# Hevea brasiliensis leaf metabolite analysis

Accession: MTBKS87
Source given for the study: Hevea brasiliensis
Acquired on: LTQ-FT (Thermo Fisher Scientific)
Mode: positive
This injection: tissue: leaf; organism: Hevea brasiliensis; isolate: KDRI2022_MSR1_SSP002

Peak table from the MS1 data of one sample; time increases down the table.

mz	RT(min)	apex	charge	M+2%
603.220	33.17	4.4e3	-	-
818.915	33.17	3.0e3	-	-
266.228	33.17	2.7e3	-	-
598.226	33.21	1.9e4	1	-
665.176	33.21	1.9e4	1	-
351.115	33.21	1.9e4	2	-
553.262	33.21	1.4e4	3	-
304.641	33.21	1.2e4	2	-
491.336	33.21	8.6e3	-	-
309.995	33.21	7.9e3	-	-
301.603	33.21	7.8e3	-	-
671.193	33.21	7.5e3	-	-
311.001	33.21	6.7e3	-	-
299.119	33.21	6.6e3	-	-
299.125	33.21	6.3e3	-	-
419.158	33.21	5.7e3	-	-
405.447	33.21	5.6e3	-	-
541.281	33.21	5.4e3	-	-
837.380	33.21	5.1e3	-	-
1124.730	33.21	3.6e3	-	-
203.096	33.21	3.4e3	-	-
299.128	33.21	3.3e3	-	-
381.026	33.21	3.0e3	-	-
625.250	33.21	2.7e3	-	-
405.208	33.24	6.7e3	-	-
551.352	33.24	3.7e3	-	-
266.233	33.28	7.8e3	-	-
208.039	33.28	7.4e3	-	-
605.220	33.28	5.4e3	-	-
689.278	33.28	5.4e3	-	-
818.414	33.28	4.3e3	-	-
667.268	33.28	3.8e3	-	-
229.141	33.28	3.5e3	-	-
391.284	33.28	3.1e3	-	-
540.244	33.32	4.7e3	-	-
311.996	33.35	1.1e4	-	-
538.229	33.38	1.2e4	-	-
503.191	33.38	8.3e3	-	-
309.004	33.38	6.9e3	-	-
545.200	33.38	5.6e3	-	-
